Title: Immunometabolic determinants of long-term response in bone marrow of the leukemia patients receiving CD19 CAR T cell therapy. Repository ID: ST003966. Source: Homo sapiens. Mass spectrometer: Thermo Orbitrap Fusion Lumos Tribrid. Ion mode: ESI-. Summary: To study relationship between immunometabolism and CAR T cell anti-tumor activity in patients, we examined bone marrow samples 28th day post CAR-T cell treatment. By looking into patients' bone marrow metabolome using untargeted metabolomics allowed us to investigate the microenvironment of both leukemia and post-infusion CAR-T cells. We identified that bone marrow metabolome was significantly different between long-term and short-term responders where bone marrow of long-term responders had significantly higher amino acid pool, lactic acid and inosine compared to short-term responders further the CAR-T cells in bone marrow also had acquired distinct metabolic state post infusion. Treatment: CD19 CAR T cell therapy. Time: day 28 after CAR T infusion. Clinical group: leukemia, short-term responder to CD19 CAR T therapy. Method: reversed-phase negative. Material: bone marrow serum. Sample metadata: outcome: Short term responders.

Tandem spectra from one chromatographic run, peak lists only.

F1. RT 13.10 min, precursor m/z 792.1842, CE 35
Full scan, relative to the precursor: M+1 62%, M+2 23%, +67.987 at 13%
78.9586[19]; 102.9330[56]; 103.9308[49]; 104.9284[27]; 119.9256[14]; 146.9227[30]; 147.9205[100]; 148.9181[14]; 149.9362[48]; 193.9259[29]; 211.9281[22]; 255.2319[32]; 279.2316[19]; 297.1520[35]; 359.9449[19]; 403.9353[39]; 446.9274[12]; 447.9256[42]

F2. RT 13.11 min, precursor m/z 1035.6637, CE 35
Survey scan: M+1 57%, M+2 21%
224.0683[8]; 255.2316[100]; 480.3076[90]; 540.3289[23]

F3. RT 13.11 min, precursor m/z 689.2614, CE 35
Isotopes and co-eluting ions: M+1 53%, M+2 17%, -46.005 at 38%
78.9586[15]; 91.9310[6]; 93.9466[8]; 102.9331[46]; 103.9310[51]; 105.9466[7]; 119.9259[11]; 130.9392[6]; 146.9229[26]; 147.9208[100]; 148.9386[5]; 149.9364[49]; 174.9557[4]; 192.9284[9]; 193.9262[26]; 224.0689[12]; 539.2439[4]; 583.2342[6]

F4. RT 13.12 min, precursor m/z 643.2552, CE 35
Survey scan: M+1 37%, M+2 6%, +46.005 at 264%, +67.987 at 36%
78.9586[97]; 138.9795[3]; 152.9951[8]; 168.0423[8]; 210.0527[32]; 224.0684[100]; 255.2319[27]; 268.9856[24]; 271.0013[15]; 317.0070[8]; 481.2000[3]; 539.2419[17]; 583.2316[19]

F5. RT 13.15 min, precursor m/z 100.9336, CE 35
41.0028[1]; 57.0341[5]; 64.9940[1]; 83.9304[67]; 100.9331[100]

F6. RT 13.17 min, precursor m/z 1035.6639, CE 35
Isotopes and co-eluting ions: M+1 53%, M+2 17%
224.0682[8]; 255.2316[100]; 480.3076[89]; 540.3289[23]

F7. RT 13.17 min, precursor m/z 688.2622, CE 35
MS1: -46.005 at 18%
78.9586[15]; 86.9494[6]; 102.9330[100]; 130.9390[11]; 146.9227[56]; 147.9205[3]; 148.9383[10]; 168.0424[5]; 192.9280[23]; 582.2332[3]

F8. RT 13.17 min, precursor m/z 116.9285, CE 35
73.0290[4]; 99.9252[100]; 100.9254[3]; 116.9279[59]

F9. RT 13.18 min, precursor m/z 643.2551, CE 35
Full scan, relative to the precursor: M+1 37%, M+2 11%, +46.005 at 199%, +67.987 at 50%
78.9586[100]; 138.9796[4]; 152.9955[8]; 168.0426[6]; 210.0531[30]; 211.9287[3]; 224.0689[89]; 226.9760[2]; 255.2325[25]; 256.2361[3]; 268.9863[22]; 271.0020[13]; 317.0076[7]; 481.2033[3]; 539.2439[14]; 583.2343[17]

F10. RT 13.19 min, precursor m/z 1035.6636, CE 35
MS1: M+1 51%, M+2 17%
224.0683[11]; 225.0717[3]; 226.0733[2]; 242.0789[2]; 255.2317[100]; 256.2350[63]; 257.2379[17]; 480.3077[61]; 481.3111[79]; 482.3137[45]; 540.3287[14]; 541.3322[20]; 542.3345[13]

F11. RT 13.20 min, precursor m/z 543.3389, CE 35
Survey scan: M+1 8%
78.9588[9]; 152.9945[7]; 180.9628[4]; 224.0688[4]; 225.0719[10]; 226.0726[5]; 255.2318[45]; 256.2353[100]; 257.2382[63]; 258.2408[37]; 483.3160[20]

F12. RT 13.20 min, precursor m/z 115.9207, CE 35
41.9981[4]; 83.9305[4]; 99.9253[100]; 115.9201[47]

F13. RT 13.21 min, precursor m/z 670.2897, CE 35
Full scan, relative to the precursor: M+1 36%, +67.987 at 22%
118.9656[4]; 146.9605[47]; 174.9553[100]

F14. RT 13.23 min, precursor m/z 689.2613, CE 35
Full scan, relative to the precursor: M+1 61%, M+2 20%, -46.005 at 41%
78.9586[25]; 91.9310[6]; 93.9466[6]; 102.9331[58]; 103.9309[52]; 105.9465[6]; 119.9258[16]; 130.9391[7]; 146.9229[32]; 147.9207[100]; 148.9385[6]; 149.9363[51]; 168.0426[6]; 192.9282[12]; 193.9261[31]; 210.0530[4]; 224.0688[10]; 583.2340[7]

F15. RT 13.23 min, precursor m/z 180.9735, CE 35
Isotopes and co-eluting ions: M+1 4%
44.9977[59]; 46.9879[3]; 49.0035[58]; 68.9953[5]; 92.9195[5]; 92.9933[100]; 96.9882[2]; 136.9830[36]; 180.9727[2]

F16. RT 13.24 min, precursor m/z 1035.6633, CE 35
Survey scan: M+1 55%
224.0683[9]; 255.2317[100]; 480.3077[96]; 540.3290[25]

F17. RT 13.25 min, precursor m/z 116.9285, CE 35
73.0291[4]; 99.9253[100]; 116.9279[56]

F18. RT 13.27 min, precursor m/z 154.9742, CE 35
44.9978[19]; 64.9784[2]; 66.9941[100]; 110.9838[42]

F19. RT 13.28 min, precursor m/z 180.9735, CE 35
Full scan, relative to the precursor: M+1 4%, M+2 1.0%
44.9978[55]; 46.9879[3]; 49.0035[61]; 68.9953[4]; 90.9039[3]; 92.9195[15]; 92.9933[100]; 136.9830[41]; 180.9726[2]

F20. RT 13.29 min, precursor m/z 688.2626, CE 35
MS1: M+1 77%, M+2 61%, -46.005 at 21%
78.9586[27]; 86.9494[4]; 102.9330[100]; 130.9390[14]; 146.9227[63]; 147.9205[3]; 148.9383[12]; 168.0423[17]; 192.9280[24]; 582.2333[3]

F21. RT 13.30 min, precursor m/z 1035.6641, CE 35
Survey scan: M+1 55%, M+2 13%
224.0683[8]; 255.2317[100]; 480.3076[96]; 540.3289[24]

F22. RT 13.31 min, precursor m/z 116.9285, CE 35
73.0290[5]; 99.9252[100]; 116.9279[56]

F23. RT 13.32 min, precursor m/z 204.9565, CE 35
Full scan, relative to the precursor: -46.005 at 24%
44.9978[6]; 70.9934[4]; 79.9571[3]; 92.9952[7]; 116.9951[4]; 120.9903[3]; 140.9399[7]; 156.9548[3]; 158.9504[100]

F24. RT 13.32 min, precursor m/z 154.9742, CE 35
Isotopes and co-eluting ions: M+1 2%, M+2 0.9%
44.9977[19]; 66.9941[100]; 110.9838[44]; 154.9736[2]

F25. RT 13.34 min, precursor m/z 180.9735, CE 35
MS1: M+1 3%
44.9977[53]; 46.9879[3]; 49.0035[60]; 68.9953[2]; 90.9038[6]; 92.9195[26]; 92.9933[100]; 136.9092[2]; 136.9829[42]; 180.9725[2]

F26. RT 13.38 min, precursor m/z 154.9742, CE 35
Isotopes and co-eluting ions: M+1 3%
44.9977[18]; 64.9784[2]; 66.9941[100]; 110.9838[42]; 154.9735[2]

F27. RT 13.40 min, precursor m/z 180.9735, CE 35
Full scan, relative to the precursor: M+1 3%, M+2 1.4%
44.9977[56]; 46.9879[3]; 49.0035[61]; 68.9953[2]; 90.9038[10]; 92.9195[49]; 92.9933[100]; 136.9092[3]; 136.9829[45]; 180.9726[2]

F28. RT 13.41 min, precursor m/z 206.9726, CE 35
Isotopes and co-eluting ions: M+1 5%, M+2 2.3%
44.9977[93]; 59.0135[3]; 61.9880[6]; 68.9955[2]; 73.0291[4]; 75.0028[100]; 92.9952[4]; 94.9925[7]; 116.9954[2]; 118.9924[83]; 160.9464[3]; 162.9821[40]; 206.9715[4]

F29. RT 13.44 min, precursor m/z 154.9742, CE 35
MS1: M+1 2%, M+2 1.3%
44.9977[20]; 64.9784[2]; 66.9941[100]; 110.9838[41]

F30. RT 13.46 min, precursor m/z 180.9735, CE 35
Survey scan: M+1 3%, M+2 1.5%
44.9977[61]; 46.9879[3]; 49.0035[62]; 68.9953[2]; 90.9038[13]; 92.9195[56]; 92.9933[100]; 136.9091[4]; 136.9829[42]; 180.9727[2]

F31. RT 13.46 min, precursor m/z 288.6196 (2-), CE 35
79.9569[6]; 80.9648[1]; 96.9596[43]; 98.9387[2]; 100.9331[3]; 106.9803[2]; 124.0068[3]; 130.9832[1]; 146.9608[1]; 151.9033[2]; 153.9190[3]; 169.9136[2]; 174.9555[2]; 197.9088[1]; 228.9890[2]; 288.6188[100]; 480.2784[4]; 481.2824[1]

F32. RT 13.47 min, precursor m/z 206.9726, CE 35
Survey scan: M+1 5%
44.9977[98]; 61.9879[7]; 73.0290[4]; 73.9457[2]; 75.0028[100]; 78.9977[2]; 92.9953[2]; 94.9925[6]; 118.9924[83]; 127.8697[3]; 162.9822[38]; 206.9719[3]

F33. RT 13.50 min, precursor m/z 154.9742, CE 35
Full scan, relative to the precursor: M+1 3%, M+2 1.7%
44.9977[20]; 64.9784[2]; 66.9941[100]; 110.9837[45]

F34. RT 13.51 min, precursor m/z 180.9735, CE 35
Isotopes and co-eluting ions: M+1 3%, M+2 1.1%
44.9977[63]; 46.9879[2]; 49.0035[65]; 68.9953[2]; 90.9039[15]; 92.9195[57]; 92.9933[100]; 136.9093[4]; 136.9829[43]; 180.9727[2]

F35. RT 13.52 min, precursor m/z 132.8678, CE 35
41.0685[6]; 44.9978[7]; 60.0578[5]; 61.9467[4]; 92.9952[6]; 99.9252[11]; 100.9330[28]; 115.9202[29]; 132.8671[100]

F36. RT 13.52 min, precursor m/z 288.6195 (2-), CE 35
79.9569[6]; 80.9647[2]; 96.9596[44]; 98.9386[2]; 100.9331[3]; 106.9803[3]; 124.0067[2]; 149.6017[1]; 149.6109[2]; 149.6213[3]; 149.6311[2]; 149.6405[1]; 151.9034[2]; 153.9192[3]; 169.9138[2]; 197.9085[1]; 288.6187[100]; 480.2784[5]

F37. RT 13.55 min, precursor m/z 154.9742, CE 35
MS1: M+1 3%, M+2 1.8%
44.9978[21]; 64.9784[2]; 66.9941[100]; 110.9838[42]; 154.9735[3]

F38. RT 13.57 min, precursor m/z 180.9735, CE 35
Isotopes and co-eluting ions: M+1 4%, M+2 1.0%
44.9978[63]; 46.9879[2]; 49.0035[63]; 68.9953[3]; 90.9038[10]; 92.9195[47]; 92.9933[100]; 136.9093[4]; 136.9829[39]; 180.9728[2]

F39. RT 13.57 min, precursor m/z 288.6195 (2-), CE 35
79.9569[6]; 96.9596[44]; 98.9386[4]; 100.9331[5]; 106.9803[3]; 124.0068[2]; 153.9191[2]; 169.9141[1]; 174.9554[1]; 178.2969[2]; 288.6188[100]; 480.2783[5]; 481.2817[1]

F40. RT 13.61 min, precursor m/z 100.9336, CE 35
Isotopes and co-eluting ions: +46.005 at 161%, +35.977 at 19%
41.0029[2]; 57.0341[4]; 57.0355[1]; 59.0135[2]; 83.9304[58]; 95.0325[1]; 100.9331[100]

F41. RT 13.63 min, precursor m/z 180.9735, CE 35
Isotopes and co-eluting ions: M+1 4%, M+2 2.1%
44.9977[66]; 46.9879[3]; 49.0035[61]; 68.9953[4]; 90.9038[14]; 92.9194[58]; 92.9933[100]; 136.9091[4]; 136.9829[44]; 180.9727[2]

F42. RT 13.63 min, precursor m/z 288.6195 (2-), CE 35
79.9569[6]; 80.9648[1]; 96.9596[45]; 98.9386[5]; 100.9331[8]; 106.9803[3]; 124.0068[2]; 144.9228[1]; 149.6070[2]; 149.6168[3]; 149.6271[2]; 149.6366[1]; 174.9558[1]; 199.8504[1]; 200.8505[2]; 288.6188[100]; 480.2784[5]; 481.2823[1]

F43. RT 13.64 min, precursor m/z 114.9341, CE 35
68.9953[5]; 97.9308[100]; 114.9334[61]

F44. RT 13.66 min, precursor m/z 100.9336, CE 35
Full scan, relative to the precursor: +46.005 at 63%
41.0029[2]; 57.0341[4]; 83.9304[62]; 100.9331[100]

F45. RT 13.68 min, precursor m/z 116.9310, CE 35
99.9253[100]; 116.9280[60]

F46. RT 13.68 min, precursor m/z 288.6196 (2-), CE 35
79.9569[5]; 80.9647[2]; 96.9596[43]; 98.9387[6]; 100.9331[8]; 106.9803[3]; 124.0068[2]; 199.8506[3]; 200.8506[5]; 288.6188[100]; 480.2786[5]; 481.2828[1]

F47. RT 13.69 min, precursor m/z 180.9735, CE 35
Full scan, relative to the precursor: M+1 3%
44.9977[67]; 46.9880[3]; 49.0035[59]; 68.9953[7]; 90.9038[15]; 92.9195[65]; 92.9933[100]; 108.9902[3]; 136.9091[5]; 136.9829[41]; 180.9729[2]

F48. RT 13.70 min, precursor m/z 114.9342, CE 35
68.9953[3]; 97.9308[100]; 114.9334[57]

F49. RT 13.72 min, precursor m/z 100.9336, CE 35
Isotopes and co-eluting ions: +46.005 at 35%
57.0342[2]; 83.9304[65]; 100.9331[100]

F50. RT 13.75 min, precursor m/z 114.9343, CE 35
97.9308[100]; 114.9334[53]

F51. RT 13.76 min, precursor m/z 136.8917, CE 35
44.9977[100]; 92.9194[3]; 93.0340[3]; 99.9253[10]; 136.8911[14]

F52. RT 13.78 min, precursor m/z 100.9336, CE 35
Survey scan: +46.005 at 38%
41.0029[2]; 57.0341[4]; 83.9304[71]; 100.9331[100]

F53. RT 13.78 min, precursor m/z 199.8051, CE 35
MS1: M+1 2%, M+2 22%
44.9978[2]; 93.9087[5]; 96.9405[5]; 97.9405[4]; 98.9562[7]; 99.9253[26]; 99.9562[6]; 109.9025[7]; 110.9101[2]; 114.9510[17]; 115.9509[9]; 142.9460[4]; 143.9458[3]; 162.8385[100]; 164.8354[88]; 199.8042[18]

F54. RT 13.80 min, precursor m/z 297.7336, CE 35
91.9117[5]; 96.9596[4]; 99.9253[3]; 134.8940[100]; 135.9013[2]; 136.8911[33]

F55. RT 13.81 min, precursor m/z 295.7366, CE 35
96.9596[6]; 99.9253[3]; 122.9751[2]; 124.0069[2]; 132.8996[4]; 134.8940[100]; 136.8911[2]

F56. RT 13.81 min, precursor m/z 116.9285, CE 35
99.9252[100]; 116.9279[60]

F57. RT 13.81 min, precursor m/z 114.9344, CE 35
97.9308[100]; 114.9334[57]

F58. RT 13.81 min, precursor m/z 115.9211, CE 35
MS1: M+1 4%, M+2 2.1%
83.9304[3]; 99.9252[100]; 115.9201[52]

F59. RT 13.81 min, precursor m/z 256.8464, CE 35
99.9252[7]; 116.9279[100]

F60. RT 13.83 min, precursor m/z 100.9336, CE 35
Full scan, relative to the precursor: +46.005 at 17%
57.0341[2]; 83.9304[60]; 100.9331[100]
